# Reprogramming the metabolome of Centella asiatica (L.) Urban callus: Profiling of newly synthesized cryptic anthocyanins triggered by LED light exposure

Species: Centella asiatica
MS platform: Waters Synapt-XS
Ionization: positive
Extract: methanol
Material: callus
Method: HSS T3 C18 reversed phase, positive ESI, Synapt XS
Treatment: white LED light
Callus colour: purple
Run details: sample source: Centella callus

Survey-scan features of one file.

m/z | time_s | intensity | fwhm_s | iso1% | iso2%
273.084 | 522 | 2.2e2 | 2 | - | -
356.151 | 522 | 5.1e2 | 4 | 24 | -
301.153 | 522 | 5.1e2 | 3 | - | -
516.243 | 522 | 2.4e2 | 3 | 42 | -
505.212 | 522 | 5.4e2 | 3 | - | -
454.264 | 522 | 4.9e2 | 4 | - | -
431.123 | 522 | 2.6e2 | 4 | - | -
726.251 | 522 | 2.5e2 | 2 | 50 | -
487.196 | 522 | 2.5e2 | 1 | - | -
673.340 | 522 | 2.4e2 | 2 | - | -
398.229 | 522 | 3.2e2 | 3 | 30 | 30
673.362 | 522 | 2.2e2 | 2 | - | -
695.336 | 523 | 6.4e2 | 2 | - | -
229.094 | 523 | 4.6e2 | 3 | - | -
415.192 | 523 | 4.1e2 | 3 | 32 | -
200.005 | 523 | 2.3e2 | 3 | - | -
517.261 | 523 | 2.9e2 | 1 | - | -
375.128 | 523 | 5.3e2 | 2 | - | -
280.117 | 524 | 2.3e2 | 2 | - | -
171.158 | 524 | 2.7e2 | 4 | - | -
354.311 | 524 | 2.7e2 | 3 | - | -
404.184 | 524 | 2.2e2 | 1 | - | -
431.149 | 525 | 2.9e2 | 2 | 28 | -
451.255 | 525 | 2.4e2 | 2 | 39 | -
603.178 | 525 | 4.1e2 | 2 | - | -
197.097 | 525 | 4.1e2 | 2 | - | -
459.193 | 526 | 6.9e2 | 1 | - | -
423.125 | 526 | 4.6e2 | 2 | - | -
200.005 | 526 | 4.1e2 | 5 | - | -
603.189 | 526 | 3.1e2 | 3 | 31 | -
445.168 | 526 | 2.6e2 | 1 | 39 | -
454.227 | 526 | 4.8e2 | 3 | 36 | -
327.206 | 526 | 3.1e2 | 2 | 28 | -
389.210 | 527 | 5.0e2 | 3 | 33 | -
555.152 | 527 | 4.8e2 | 2 | - | -
445.182 | 527 | 3.4e2 | 1 | - | -
354.309 | 527 | 3.0e2 | 2 | - | -
387.255 | 527 | 2.4e2 | 2 | - | -
353.189 | 527 | 3.4e2 | 1 | - | -
425.247 | 527 | 2.6e2 | 3 | - | -
371.201 | 527 | 2.3e2 | 3 | - | -
407.226 | 527 | 6.1e2 | 3 | - | -
371.196 | 527 | 2.5e2 | 2 | - | -
551.202 | 527 | 2.4e2 | 2 | - | -
224.143 | 527 | 3.4e2 | 1 | - | -
465.162 | 528 | 2.3e2 | 2 | - | -
736.217 | 528 | 5.8e2 | 2 | - | -
187.140 | 528 | 2.4e2 | 10 | - | -
447.208 | 528 | 2.4e2 | 1 | - | -
460.227 | 528 | 2.2e2 | 4 | - | -
273.179 | 528 | 2.8e2 | 1 | - | -
737.216 | 529 | 2.6e2 | 4 | - | -
354.308 | 529 | 2.6e2 | 5 | - | -
171.158 | 529 | 2.6e2 | 3 | - | -
339.111 | 529 | 2.3e2 | 3 | - | -
194.133 | 529 | 2.4e2 | 5 | - | -
437.237 | 529 | 6.2e2 | 3 | - | -
224.143 | 529 | 3.0e2 | 3 | - | -
369.125 | 530 | 7.5e2 | 3 | - | -
354.315 | 530 | 2.8e2 | 5 | - | -
462.197 | 530 | 2.1e2 | 3 | 45 | -
462.190 | 530 | 2.4e2 | 2 | 40 | -
454.263 | 530 | 2.3e2 | 4 | - | -
556.161 | 530 | 5.9e2 | 3 | 34 | -
163.088 | 530 | 5.7e2 | 3 | - | -
569.867 | 530 | 2.3e2 | 2 | - | -
481.279 | 531 | 2.9e2 | 3 | 45 | -
187.140 | 531 | 2.4e2 | 10 | - | -
502.267 | 531 | 4.4e2 | 2 | - | -
342.137 | 531 | 2.6e2 | 2 | - | -
319.164 | 531 | 7.5e2 | 3 | 23 | -
375.136 | 531 | 3.8e2 | 2 | - | -
229.094 | 531 | 3.6e2 | 2 | - | -
569.371 | 531 | 2.8e2 | 2 | - | -
393.204 | 531 | 2.6e2 | 2 | - | -
415.189 | 531 | 4.7e2 | 3 | 22 | -
479.140 | 531 | 5.7e2 | 2 | 31 | -
497.150 | 531 | 4.7e2 | 2 | - | -
321.103 | 531 | 2.3e2 | 1 | - | -
249.080 | 532 | 6.6e2 | 2 | - | -
290.107 | 532 | 5.2e2 | 3 | - | -
519.190 | 532 | 4.9e2 | 3 | 31 | -
301.151 | 532 | 3.0e2 | 3 | - | -
501.180 | 532 | 2.4e2 | 5 | - | -
467.130 | 532 | 5.1e2 | 3 | - | -
447.202 | 532 | 3.9e2 | 3 | - | -
424.212 | 532 | 3.1e2 | 4 | - | -
371.239 | 533 | 3.1e2 | 2 | - | -
490.237 | 533 | 3.4e2 | 3 | - | -
879.336 | 533 | 3.0e2 | 1 | - | -
490.227 | 533 | 3.1e2 | 3 | - | -
282.118 | 533 | 3.0e2 | 3 | - | -
222.127 | 533 | 2.7e2 | 1 | - | -
224.144 | 533 | 2.6e2 | 1 | - | -
555.155 | 533 | 2.6e2 | 2 | - | -
427.188 | 533 | 2.4e2 | 4 | - | -
187.143 | 534 | 2.8e2 | 10 | - | -
700.291 | 534 | 2.3e2 | 3 | - | -
459.216 | 534 | 3.6e2 | 6 | - | -
385.181 | 534 | 2.2e2 | 3 | - | -
224.147 | 535 | 4.2e2 | 3 | - | -
354.313 | 535 | 2.8e2 | 3 | - | -
194.131 | 535 | 2.7e2 | 6 | - | -
340.250 | 535 | 2.4e2 | 2 | - | -
520.256 | 535 | 2.5e2 | 2 | - | -
520.241 | 536 | 2.8e2 | 3 | - | -
589.245 | 536 | 2.4e2 | 2 | - | -
564.402 | 536 | 2.3e2 | 3 | - | -
354.310 | 536 | 3.2e2 | 3 | - | -
564.394 | 536 | 2.6e2 | 2 | - | -
564.419 | 536 | 2.2e2 | 2 | - | -
940.350 | 536 | 2.6e2 | 1 | - | -
357.123 | 537 | 2.8e2 | 2 | - | -
231.068 | 538 | 4.7e2 | 3 | - | -
194.132 | 538 | 3.5e2 | 16 | - | -
409.122 | 538 | 3.3e2 | 2 | 29 | 22
174.142 | 538 | 2.2e2 | 6 | - | -
357.128 | 539 | 2.6e2 | 1 | - | -
339.112 | 539 | 2.4e2 | 3 | - | -
357.113 | 539 | 2.2e2 | 2 | - | -
363.191 | 539 | 3.2e2 | 2 | - | -
398.232 | 540 | 4.3e2 | 3 | - | -
171.163 | 540 | 3.5e2 | 16 | - | -
354.315 | 540 | 2.3e2 | 2 | - | -
247.186 | 540 | 5.5e2 | 21 | - | -
345.179 | 540 | 5.0e2 | 3 | 28 | -
381.202 | 540 | 2.7e2 | 2 | - | -
280.122 | 541 | 2.2e2 | 3 | - | -
481.173 | 541 | 2.8e2 | 2 | - | -
445.206 | 541 | 2.6e2 | 3 | - | -
454.265 | 541 | 4.4e2 | 3 | - | -
431.187 | 541 | 2.6e2 | 2 | - | -
387.190 | 541 | 2.6e2 | 3 | - | -
387.132 | 541 | 2.2e2 | 3 | 39 | -
459.222 | 541 | 4.9e2 | 1 | - | -
315.160 | 542 | 4.3e2 | 3 | - | -
454.254 | 542 | 2.9e2 | 3 | - | -
454.270 | 542 | 4.0e2 | 1 | - | -
401.203 | 542 | 3.8e2 | 1 | - | -
617.320 | 542 | 3.7e2 | 7 | - | -
354.311 | 542 | 3.3e2 | 8 | - | -
501.169 | 542 | 2.5e2 | 3 | - | -
293.234 | 542 | 5.5e2 | 5 | - | -
617.346 | 542 | 2.7e2 | 3 | - | -
367.196 | 542 | 2.7e2 | 3 | - | -
401.219 | 542 | 2.5e2 | 4 | - | -
541.306 | 542 | 4.1e2 | 6 | - | -
213.177 | 542 | 3.2e2 | 2 | - | -
311.245 | 542 | 2.7e2 | 2 | - | -
442.204 | 543 | 2.6e2 | 1 | - | -
429.207 | 544 | 7.0e2 | 2 | - | -
407.224 | 544 | 5.0e2 | 1 | - | -
200.004 | 544 | 4.2e2 | 28 | - | -
561.216 | 544 | 2.9e2 | 4 | - | -
733.254 | 544 | 2.2e2 | 3 | - | -
560.228 | 544 | 7.6e2 | 1 | - | -
224.147 | 544 | 4.3e2 | 2 | - | -
280.117 | 544 | 3.2e2 | 6 | - | -
194.135 | 544 | 2.4e2 | 3 | - | -
387.136 | 545 | 4.8e2 | 3 | 27 | -
461.231 | 545 | 3.2e2 | 3 | - | -
395.222 | 545 | 2.7e2 | 3 | - | -
729.303 | 545 | 2.3e2 | 2 | - | -
247.187 | 546 | 5.3e2 | 10 | - | -
370.129 | 546 | 2.5e2 | 2 | - | -
480.271 | 546 | 2.1e2 | 2 | - | -
457.183 | 546 | 4.4e2 | 5 | - | -
351.112 | 546 | 4.2e2 | 2 | - | -
439.253 | 546 | 4.0e2 | 3 | - | -
339.114 | 546 | 2.9e2 | 3 | - | -
427.187 | 546 | 2.2e2 | 3 | - | -
401.212 | 547 | 5.2e2 | 3 | 27 | -
224.146 | 547 | 3.6e2 | 5 | - | -
213.173 | 547 | 2.2e2 | 2 | - | -
441.138 | 548 | 5.2e2 | 3 | - | -
625.163 | 548 | 4.0e2 | 3 | - | -
480.278 | 548 | 2.4e2 | 3 | - | -
1205.372 | 548 | 3.3e2 | 1 | 53 | 34
423.125 | 548 | 7.4e2 | 2 | - | -
181.064 | 548 | 6.9e2 | 2 | - | -
604.183 | 548 | 5.0e2 | 3 | 26 | -
395.226 | 548 | 2.6e2 | 3 | - | -
1205.346 | 548 | 4.0e2 | 2 | 68 | 28
464.157 | 548 | 3.2e2 | 3 | - | -
199.195 | 548 | 2.3e2 | 21 | - | -
1227.343 | 548 | 2.2e2 | 4 | 55 | 20
429.208 | 548 | 3.5e2 | 2 | - | -
1205.393 | 548 | 2.7e2 | 2 | 45 | 41
585.181 | 548 | 2.6e2 | 3 | 31 | -
251.203 | 549 | 2.6e2 | 1 | - | -
415.187 | 549 | 2.2e2 | 2 | - | -
365.190 | 550 | 2.2e2 | 3 | - | -
293.233 | 550 | 6.5e2 | 5 | - | -
295.119 | 550 | 4.4e2 | 3 | - | -
290.110 | 550 | 2.6e2 | 2 | - | -
267.123 | 550 | 2.4e2 | 2 | - | -
457.182 | 550 | 5.4e2 | 2 | - | -
490.276 | 550 | 4.6e2 | 3 | - | -
231.068 | 550 | 4.5e2 | 4 | - | -
383.201 | 550 | 4.9e2 | 3 | - | -
249.079 | 550 | 4.0e2 | 3 | - | -
541.293 | 550 | 3.4e2 | 2 | - | -
174.141 | 550 | 2.3e2 | 11 | - | -
480.282 | 550 | 2.3e2 | 1 | - | -
311.243 | 550 | 2.2e2 | 7 | - | -
519.191 | 551 | 4.8e2 | 3 | 26 | -
617.319 | 551 | 3.4e2 | 7 | 42 | -
354.304 | 551 | 2.6e2 | 2 | - | -
280.116 | 551 | 2.5e2 | 4 | - | -
415.192 | 551 | 2.2e2 | 1 | - | -
224.144 | 552 | 4.0e2 | 3 | - | -
617.340 | 552 | 3.2e2 | 3 | - | -
301.182 | 552 | 3.3e2 | 3 | - | -
311.247 | 552 | 2.3e2 | 3 | - | -
354.321 | 553 | 2.6e2 | 5 | - | -
345.181 | 554 | 4.6e2 | 4 | - | -
617.328 | 554 | 3.3e2 | 3 | 41 | 36
398.231 | 554 | 4.7e2 | 4 | 30 | -
251.207 | 554 | 4.6e2 | 2 | - | -
363.196 | 554 | 3.0e2 | 2 | - | -
381.206 | 554 | 2.2e2 | 5 | - | -
251.204 | 554 | 4.1e2 | 5 | - | -
426.274 | 555 | 2.2e2 | 2 | - | -
729.283 | 555 | 3.9e2 | 3 | 48 | -
729.295 | 555 | 3.6e2 | 3 | - | -
541.297 | 555 | 2.7e2 | 3 | - | -
549.200 | 556 | 3.1e2 | 3 | - | -
401.211 | 556 | 3.4e2 | 4 | - | -
649.275 | 556 | 2.6e2 | 2 | 35 | -
351.112 | 556 | 2.4e2 | 5 | - | -
597.359 | 556 | 2.4e2 | 4 | - | -
571.185 | 556 | 2.3e2 | 3 | - | -
431.267 | 556 | 2.2e2 | 1 | - | -
617.330 | 557 | 2.3e2 | 2 | - | -
591.244 | 557 | 2.2e2 | 2 | 39 | -
490.194 | 557 | 4.6e2 | 3 | 25 | -
280.118 | 557 | 2.7e2 | 6 | - | -
291.091 | 557 | 2.1e2 | 2 | - | -
489.177 | 558 | 2.7e2 | 3 | - | -
374.200 | 558 | 4.8e2 | 3 | 30 | -
452.284 | 558 | 3.0e2 | 3 | 40 | -
446.202 | 558 | 2.2e2 | 3 | - | -
231.069 | 559 | 2.2e2 | 3 | - | -
273.193 | 559 | 2.8e2 | 2 | - | -
345.181 | 560 | 3.8e2 | 2 | - | -
565.165 | 560 | 3.2e2 | 3 | 36 | -
617.325 | 560 | 2.8e2 | 4 | - | -
398.234 | 560 | 3.7e2 | 3 | - | -
311.115 | 560 | 2.8e2 | 3 | - | -
435.175 | 560 | 2.4e2 | 2 | - | -
285.202 | 560 | 3.6e2 | 2 | - | -
489.229 | 561 | 2.5e2 | 3 | - | -
187.141 | 562 | 2.7e2 | 14 | - | -
391.229 | 562 | 2.7e2 | 3 | - | -
280.121 | 562 | 2.4e2 | 2 | - | -
426.265 | 562 | 4.2e2 | 3 | - | -
431.219 | 562 | 4.1e2 | 1 | 25 | -
231.067 | 563 | 2.8e2 | 2 | - | -
340.174 | 563 | 2.6e2 | 2 | - | -
387.138 | 563 | 4.5e2 | 3 | - | -
342.136 | 563 | 3.5e2 | 2 | - | -
532.195 | 563 | 2.3e2 | 4 | 39 | -
194.134 | 563 | 2.3e2 | 6 | - | -
344.144 | 563 | 4.7e2 | 2 | - | -
550.204 | 563 | 3.8e2 | 4 | 41 | -
503.252 | 563 | 3.4e2 | 3 | - | -
384.173 | 563 | 2.9e2 | 2 | - | -
307.118 | 564 | 3.8e2 | 2 | - | -
429.206 | 564 | 5.6e2 | 3 | 25 | -
295.130 | 564 | 2.8e2 | 3 | - | -
359.141 | 565 | 3.5e2 | 3 | - | -
436.249 | 565 | 5.2e2 | 2 | - | -
365.212 | 565 | 5.2e2 | 3 | 30 | -
557.324 | 565 | 3.3e2 | 1 | - | -
452.284 | 565 | 5.2e2 | 3 | - | -
174.142 | 565 | 2.2e2 | 4 | - | -
200.004 | 566 | 3.7e2 | 14 | - | -
439.191 | 566 | 2.2e2 | 3 | - | -
441.207 | 566 | 4.0e2 | 5 | 32 | -
280.117 | 566 | 3.7e2 | 9 | - | -
354.311 | 567 | 3.5e2 | 19 | - | -
293.235 | 567 | 2.6e2 | 1 | - | -
559.316 | 567 | 2.9e2 | 3 | - | -
447.258 | 568 | 5.1e2 | 3 | - | -
442.301 | 568 | 3.2e2 | 3 | - | -
293.229 | 568 | 2.5e2 | 2 | - | -
436.249 | 568 | 4.7e2 | 3 | 25 | -
303.125 | 569 | 2.2e2 | 2 | - | -
503.236 | 569 | 2.6e2 | 3 | - | -
224.146 | 569 | 4.7e2 | 24 | - | -
313.130 | 569 | 2.4e2 | 3 | - | -
441.211 | 569 | 2.3e2 | 1 | - | -
295.119 | 569 | 6.3e2 | 2 | 29 | -
194.132 | 569 | 2.4e2 | 3 | - | -
626.298 | 569 | 2.2e2 | 2 | - | -
501.234 | 570 | 4.4e2 | 3 | - | -
430.203 | 570 | 2.3e2 | 3 | - | -
443.224 | 570 | 6.6e2 | 3 | - | -
438.267 | 570 | 5.0e2 | 3 | - | -
496.277 | 570 | 2.9e2 | 2 | - | -
457.180 | 570 | 2.9e2 | 3 | - | -
371.199 | 570 | 2.3e2 | 2 | - | -
389.209 | 570 | 4.1e2 | 3 | - | -
353.187 | 570 | 3.6e2 | 2 | - | -
457.206 | 571 | 2.3e2 | 6 | - | -
473.242 | 571 | 2.2e2 | 4 | - | -
689.257 | 571 | 3.0e2 | 2 | - | -
690.262 | 571 | 2.2e2 | 2 | - | -
395.127 | 572 | 3.8e2 | 2 | 41 | -
443.213 | 573 | 3.1e2 | 2 | - | -
513.185 | 573 | 3.6e2 | 2 | - | -
531.191 | 573 | 5.4e2 | 2 | 45 | -
354.310 | 573 | 2.4e2 | 3 | - | -
417.207 | 574 | 3.4e2 | 2 | - | -
390.182 | 574 | 3.2e2 | 2 | - | -
344.196 | 574 | 4.9e2 | 2 | - | -
187.143 | 575 | 2.3e2 | 2 | - | -
194.132 | 575 | 2.5e2 | 8 | - | -
553.168 | 576 | 2.6e2 | 2 | - | -
445.198 | 576 | 2.3e2 | 5 | - | -
285.228 | 576 | 5.9e2 | 2 | - | -
439.322 | 576 | 2.6e2 | 5 | - | -
267.216 | 576 | 2.4e2 | 2 | - | -
466.302 | 576 | 2.2e2 | 3 | - | -
303.242 | 576 | 3.7e2 | 2 | - | -
443.219 | 576 | 3.4e2 | 1 | - | -
353.131 | 576 | 2.8e2 | 2 | - | -
389.147 | 576 | 3.8e2 | 2 | - | -
389.161 | 576 | 3.7e2 | 2 | - | -
174.144 | 577 | 2.2e2 | 5 | - | -
227.107 | 577 | 2.2e2 | 2 | - | -
343.143 | 577 | 5.8e2 | 3 | 23 | -
442.208 | 577 | 2.2e2 | 2 | - | -
171.162 | 578 | 3.7e2 | 12 | - | -
456.218 | 578 | 2.2e2 | 1 | - | -
401.209 | 578 | 2.7e2 | 2 | - | -
224.145 | 578 | 3.7e2 | 3 | - | -
354.316 | 578 | 3.0e2 | 5 | - | -
280.114 | 578 | 2.8e2 | 4 | - | -
423.120 | 578 | 2.7e2 | 2 | - | -
293.231 | 578 | 2.4e2 | 2 | - | -
487.199 | 579 | 3.6e2 | 3 | 29 | -
303.238 | 579 | 2.2e2 | 2 | - | -
533.244 | 579 | 6.0e2 | 3 | - | -
387.137 | 579 | 4.8e2 | 3 | 31 | -
329.175 | 579 | 2.9e2 | 3 | - | -
329.179 | 580 | 2.8e2 | 2 | - | -
303.242 | 580 | 3.7e2 | 3 | - | -
339.131 | 580 | 6.3e2 | 3 | - | -
177.071 | 580 | 3.8e2 | 2 | - | -
555.192 | 580 | 3.7e2 | 2 | 39 | -
369.127 | 580 | 2.3e2 | 3 | - | -
285.229 | 580 | 3.7e2 | 4 | - | -
195.082 | 580 | 3.3e2 | 3 | - | -
293.233 | 581 | 2.8e2 | 7 | - | -
457.200 | 581 | 2.7e2 | 3 | 30 | 23
311.245 | 581 | 2.2e2 | 8 | - | -
465.312 | 581 | 5.7e2 | 2 | - | -
415.189 | 581 | 5.4e2 | 2 | 24 | -
410.234 | 582 | 3.2e2 | 3 | - | -
285.223 | 582 | 2.3e2 | 2 | - | -
489.233 | 583 | 3.7e2 | 2 | 23 | -
551.305 | 583 | 2.8e2 | 3 | - | -
354.314 | 583 | 2.8e2 | 2 | - | -
551.314 | 584 | 3.2e2 | 3 | 42 | 21
475.189 | 584 | 2.4e2 | 2 | - | -
489.240 | 584 | 3.5e2 | 3 | - | -
481.146 | 585 | 2.9e2 | 3 | 33 | -
325.132 | 585 | 3.2e2 | 4 | - | -
200.003 | 586 | 4.2e2 | 12 | - | -
424.250 | 586 | 2.8e2 | 2 | - | -
174.142 | 586 | 2.4e2 | 2 | - | -
501.229 | 587 | 2.6e2 | 2 | - | -
465.310 | 588 | 3.9e2 | 2 | - | -
457.242 | 588 | 3.6e2 | 3 | - | -
339.143 | 588 | 2.6e2 | 1 | - | -
194.132 | 588 | 2.3e2 | 9 | - | -
279.179 | 588 | 2.2e2 | 7 | - | -
379.222 | 588 | 4.6e2 | 3 | - | -
401.209 | 588 | 2.9e2 | 3 | - | -
601.206 | 589 | 2.4e2 | 2 | - | -
574.308 | 589 | 2.9e2 | 6 | - | -
424.249 | 590 | 3.6e2 | 2 | - | -
436.245 | 590 | 3.6e2 | 2 | - | -
200.004 | 590 | 3.4e2 | 8 | - | -
187.141 | 590 | 3.0e2 | 30 | - | -
429.207 | 590 | 3.3e2 | 3 | - | -
368.220 | 591 | 4.8e2 | 3 | - | -
368.215 | 591 | 5.0e2 | 3 | 25 | -
280.116 | 592 | 3.7e2 | 7 | - | -
361.153 | 592 | 6.0e2 | 3 | - | -
398.203 | 592 | 3.7e2 | 2 | - | -
1256.394 | 592 | 2.4e2 | 3 | - | -
553.361 | 592 | 2.4e2 | 3 | 36 | -
548.404 | 592 | 3.6e2 | 2 | - | -
1255.346 | 592 | 2.7e2 | 2 | - | -
599.183 | 592 | 2.6e2 | 3 | 36 | -
639.182 | 592 | 7.2e2 | 4 | - | -
1233.383 | 592 | 4.2e2 | 3 | 50 | -
249.132 | 592 | 3.4e2 | 2 | - | -
